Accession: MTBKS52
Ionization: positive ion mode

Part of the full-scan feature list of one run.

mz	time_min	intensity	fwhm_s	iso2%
616.582	16.35	3.8e1	3	-
638.651	16.35	3.7e1	7	-
621.620	16.35	3.1e1	6	-
413.274	16.35	2.4e1	6	-
182.196	16.35	2.3e1	6	-
186.984	16.35	2.1e1	9	-
391.294	16.35	1.9e1	12	-
545.491	16.35	1.6e1	6	-
746.751	16.35	1.3e1	11	-
102.076	16.35	8.1e0	6	-
650.654	16.35	4.1e1	4	-
653.693	16.35	1.3e1	4	-
658.507	16.35	1.3e1	9	-
336.336	16.35	8.1e0	5	-
158.960	16.35	7.1e0	5	-
310.318	16.35	5.1e0	5	-
564.561	16.36	4.1e1	4	-
102.129	16.36	3.3e1	14	-
635.618	16.36	2.4e1	8	-
661.634	16.36	1.7e1	4	-
170.099	16.36	1.6e1	6	-
540.557	16.37	2.7e1	4	-
688.667	16.37	2.5e1	9	-
732.739	16.37	1.6e1	5	-
609.605	16.38	3.3e1	6	-
684.644	16.38	1.6e1	5	-
149.934	16.38	9.1e0	7	-
456.444	16.38	7.1e0	7	-
525.399	16.38	7.1e0	4	-
115.962	16.38	5.5e0	4	-
588.545	16.39	3.4e1	11	-
597.622	16.39	2.4e1	5	-
638.661	16.40	4.4e1	6	-
600.556	16.40	3.0e1	4	-
520.490	16.40	2.6e1	5	-
631.586	16.40	2.2e1	5	-
665.692	16.40	1.8e1	4	-
531.462	16.40	1.6e1	5	-
696.677	16.40	1.6e1	7	-
491.435	16.40	1.4e1	6	-
505.437	16.40	1.4e1	5	-
501.411	16.40	1.3e1	5	-
157.085	16.40	1.2e1	6	-
259.153	16.40	1.1e1	5	-
650.668	16.41	4.5e1	9	-
660.639	16.41	3.5e1	10	-
716.717	16.41	2.1e1	4	-
685.613	16.41	2.0e1	4	-
100.013	16.41	1.1e1	9	-
550.535	16.41	4.1e1	14	-
567.568	16.41	3.1e1	3	-
103.960	16.41	2.9e1	20	-
672.628	16.41	2.6e1	4	-
535.499	16.41	2.6e1	14	-
391.283	16.41	1.5e1	6	-
574.527	16.42	2.9e1	5	-
519.458	16.42	1.8e1	11	-
634.627	16.43	4.5e1	12	-
273.174	16.43	3.1e1	7	-
539.533	16.43	2.5e1	6	-
514.412	16.43	6.1e0	5	-
553.549	16.44	2.4e1	5	-
406.330	16.44	2.3e1	4	-
698.668	16.44	1.8e1	6	-
643.598	16.44	1.7e1	5	-
354.294	16.44	5.8e0	3	-
676.666	16.45	3.9e1	11	-
648.645	16.45	3.6e1	10	-
143.965	16.45	3.0e1	10	-
674.651	16.45	2.9e1	8	-
184.994	16.45	2.8e1	5	-
142.995	16.45	1.4e1	4	-
707.672	16.45	1.1e1	3	-
149.024	16.45	1.1e1	5	-
124.092	16.45	8.1e0	5	-
622.623	16.46	4.4e1	8	-
573.503	16.46	1.5e1	4	-
129.992	16.46	9.1e0	6	-
742.715	16.46	8.0e0	4	-
538.534	16.46	4.5e1	11	-
602.562	16.46	3.6e1	8	-
612.186	16.46	3.4e1	12	-
577.540	16.46	3.3e1	6	-
603.570	16.46	3.2e1	7	-
508.493	16.46	1.9e1	7	-
438.371	16.46	6.1e0	6	-
607.606	16.47	3.5e1	7	-
512.522	16.47	3.0e1	12	-
217.108	16.47	2.7e1	4	-
112.090	16.47	1.7e1	9	-
223.992	16.47	1.5e1	5	-
624.657	16.48	3.5e1	6	-
243.889	16.48	2.9e1	5	-
522.501	16.48	2.6e1	7	-
413.280	16.48	2.4e1	9	-
521.479	16.48	1.9e1	4	-
638.216	16.48	1.8e1	5	-
436.371	16.48	9.1e0	4	-
611.184	16.49	4.2e1	6	-
331.208	16.49	1.0e1	3	-
760.761	16.49	9.1e0	3	-
748.712	16.49	7.1e0	5	-
594.588	16.50	4.6e1	6	-
648.629	16.50	4.5e1	4	-
623.640	16.50	3.2e1	6	-
639.664	16.50	1.7e1	5	-
407.337	16.50	1.4e1	3	-
524.512	16.51	3.9e1	4	-
136.024	16.51	3.2e1	15	-
574.537	16.52	2.9e1	3	-
561.513	16.52	2.2e1	6	-
534.513	16.52	2.1e1	3	-
687.641	16.52	1.9e1	5	-
170.100	16.52	1.8e1	10	-
558.504	16.52	1.6e1	4	-
632.622	16.52	4.2e1	5	-
590.564	16.52	4.2e1	10	-
624.203	16.52	2.9e1	4	-
506.466	16.52	1.8e1	3	-
105.955	16.52	1.4e1	5	-
265.968	16.52	1.1e1	4	-
384.361	16.52	1.0e1	4	-
145.993	16.52	6.3e0	6	-
679.690	16.53	1.8e1	3	-
140.999	16.53	1.7e1	9	-
506.475	16.53	1.5e1	9	-
673.645	16.53	1.4e1	4	-
229.145	16.53	1.3e1	8	-
511.502	16.53	1.2e1	4	-
746.769	16.53	1.0e1	5	-
497.484	16.53	8.1e0	4	-
568.582	16.54	3.9e1	7	-
576.557	16.54	3.5e1	6	-
630.584	16.54	3.1e1	7	-
572.560	16.54	1.4e1	4	-
705.703	16.54	1.4e1	6	-
186.995	16.54	1.0e1	6	-
624.639	16.55	3.8e1	2	-
646.625	16.55	3.7e1	12	-
691.692	16.55	1.5e1	7	-
655.597	16.55	1.3e1	4	-
636.649	16.56	3.7e1	5	-
512.524	16.56	2.6e1	15	-
565.542	16.56	2.6e1	3	-
534.498	16.56	2.6e1	5	-
563.541	16.56	2.6e1	6	-
599.522	16.56	2.2e1	6	-
570.459	16.56	2.1e1	5	-
597.618	16.56	2.0e1	4	-
588.556	16.57	2.7e1	7	-
554.566	16.57	3.6e1	6	-
616.579	16.57	3.4e1	2	-
602.557	16.57	2.8e1	5	-
644.614	16.57	2.6e1	8	-
273.170	16.57	2.4e1	7	-
617.570	16.57	2.3e1	6	-
532.481	16.57	2.1e1	3	-
520.487	16.57	1.8e1	5	-
243.894	16.57	1.3e1	6	-
515.439	16.57	1.1e1	5	-
608.608	16.58	4.6e1	3	-
596.625	16.58	4.3e1	5	-
524.523	16.58	3.8e1	5	-
560.524	16.58	2.7e1	10	-
637.643	16.58	2.3e1	4	-
142.105	16.58	1.1e1	3	-
149.941	16.58	7.1e0	2	-
678.677	16.59	2.8e1	4	-
740.719	16.59	9.1e0	6	-
124.090	16.59	7.1e0	3	-
650.654	16.60	4.2e1	2	-
638.650	16.60	3.3e1	5	-
621.629	16.60	2.1e1	4	-
136.022	16.60	2.0e1	5	-
586.539	16.60	1.9e1	2	-
702.564	16.60	9.1e0	4	-
636.628	16.61	3.9e1	5	-
635.617	16.61	2.1e1	8	-
720.747	16.61	1.2e1	5	-
229.143	16.61	1.2e1	5	-
927.243	16.61	9.3e0	9	-
497.484	16.62	1.4e1	6	-
706.735	16.62	1.4e1	4	-
461.376	16.62	8.6e0	8	-
605.584	16.63	3.0e1	4	-
630.594	16.63	2.9e1	4	-
631.604	16.63	2.5e1	4	-
613.557	16.63	1.6e1	6	-
641.678	16.63	9.1e0	4	-
579.571	16.63	4.1e1	5	-
624.658	16.63	2.7e1	3	-
674.651	16.63	2.6e1	10	-
705.711	16.63	1.6e1	5	-
721.554	16.63	1.0e1	4	-
146.984	16.64	4.1e1	26	-
182.198	16.64	2.7e1	3	-
534.505	16.64	2.4e1	6	-
496.483	16.64	2.0e1	4	-
546.505	16.64	1.9e1	4	-
504.446	16.64	1.3e1	4	-
